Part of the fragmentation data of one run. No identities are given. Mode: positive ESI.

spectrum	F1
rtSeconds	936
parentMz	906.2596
| mass | INTENSITY |
| :--- | :--- |
| 95.081 | 149 |
| 110.047 | 154 |
| 115.143 | 199 |
| 149.045 | 303 |
| 167.055 | 229 |
| 189.944 | 331 |
| 221.085 | 372 |
| 225.043 | 618 |
| 229.033 | 231 |
| 229.212 | 240 |
| 239.095 | 363 |
| 299.062 | 778 |
| 355.069 | 803 |
| 359.028 | 1000 |
| 410.188 | 302 |
| 429.089 | 817 |
| 436.662 | 253 |
| 461.078 | 298 |
| 668.660 | 313 |
| 817.922 | 288 |
| 893.274 | 311 |
$$$$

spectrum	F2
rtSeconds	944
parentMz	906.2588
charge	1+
| mass | INTENSITY |
| :--- | :--- |
| 94.876 | 180 |
| 101.867 | 210 |
| 122.011 | 226 |
| 122.043 | 202 |
| 133.891 | 225 |
| 167.055 | 324 |
| 220.883 | 500 |
| 239.095 | 521 |
| 285.008 | 535 |
| 295.911 | 364 |
| 299.062 | 870 |
| 302.934 | 302 |
| 355.070 | 997 |
| 359.029 | 1000 |
| 385.949 | 288 |
| 429.088 | 838 |
| 456.949 | 328 |
$$$$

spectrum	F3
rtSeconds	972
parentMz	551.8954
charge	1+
| mass | INTENSITY |
| :--- | :--- |
| 75.004 | 390 |
| 95.085 | 458 |
| 99.868 | 393 |
| 115.977 | 377 |
| 130.127 | 414 |
| 139.020 | 506 |
| 273.742 | 454 |
| 306.919 | 394 |
| 496.813 | 436 |
| 528.863 | 614 |
| 533.882 | 559 |
| 547.375 | 482 |
| 551.896 | 1000 |
$$$$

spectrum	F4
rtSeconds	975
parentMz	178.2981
| mass | INTENSITY |
| :--- | :--- |
| 70.056 | 44 |
| 87.021 | 53 |
| 89.061 | 53 |
| 106.868 | 46 |
| 121.089 | 148 |
| 134.097 | 1000 |
| 135.104 | 85 |
| 149.120 | 520 |
| 163.136 | 188 |
$$$$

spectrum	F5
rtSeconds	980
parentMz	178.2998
| mass | INTENSITY |
| :--- | :--- |
| 60.054 | 52 |
| 63.076 | 43 |
| 70.924 | 49 |
| 81.089 | 52 |
| 107.954 | 42 |
| 121.089 | 88 |
| 134.096 | 1000 |
| 135.104 | 74 |
| 149.120 | 530 |
| 154.848 | 44 |
| 163.136 | 169 |
$$$$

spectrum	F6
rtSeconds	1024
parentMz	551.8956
| mass | INTENSITY |
| :--- | :--- |
| 72.951 | 537 |
| 77.043 | 500 |
| 79.999 | 520 |
| 86.986 | 537 |
| 148.968 | 512 |
| 194.158 | 530 |
| 202.045 | 569 |
| 222.899 | 602 |
| 320.837 | 661 |
| 347.178 | 562 |
| 392.022 | 540 |
| 395.719 | 508 |
| 401.982 | 574 |
| 492.882 | 935 |
| 551.896 | 1000 |
$$$$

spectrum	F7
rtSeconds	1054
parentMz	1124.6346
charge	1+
| mass | INTENSITY |
| :--- | :--- |
| 200.046 | 107 |
| 308.728 | 120 |
| 371.718 | 125 |
| 455.264 | 157 |
| 583.322 | 286 |
| 723.202 | 126 |
| 781.461 | 384 |
| 807.677 | 140 |
| 827.426 | 165 |
| 921.919 | 151 |
| 926.496 | 1000 |
| 927.513 | 133 |
| 1006.497 | 134 |
| 1124.632 | 703 |
$$$$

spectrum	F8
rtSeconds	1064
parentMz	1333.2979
| mass | INTENSITY |
| :--- | :--- |
| 125.956 | 481 |
| 144.934 | 582 |
| 153.871 | 580 |
| 254.066 | 753 |
| 368.043 | 769 |
| 541.796 | 750 |
| 593.481 | 751 |
| 1315.586 | 1000 |
$$$$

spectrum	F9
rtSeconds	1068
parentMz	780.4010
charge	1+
| mass | INTENSITY |
| :--- | :--- |
| 97.136 | 54 |
| 102.054 | 73 |
| 122.912 | 71 |
| 133.001 | 80 |
| 135.963 | 85 |
| 168.805 | 125 |
| 191.243 | 96 |
| 198.071 | 93 |
| 205.833 | 91 |
| 218.244 | 107 |
| 235.119 | 141 |
| 236.294 | 92 |
| 345.405 | 117 |
| 417.130 | 123 |
| 518.998 | 112 |
| 780.401 | 1000 |
$$$$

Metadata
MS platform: Orbitrap Fusion Lumos
Preparation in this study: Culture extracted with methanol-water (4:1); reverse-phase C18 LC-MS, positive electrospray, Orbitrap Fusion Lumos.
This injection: treatment: cholic acid and deoxycholic acid without GR-7; run type: medium control; extract: methanol-water (4:1); method: C18 reverse phase, positive ESI, Orbitrap Fusion Lumos; material: culture
Data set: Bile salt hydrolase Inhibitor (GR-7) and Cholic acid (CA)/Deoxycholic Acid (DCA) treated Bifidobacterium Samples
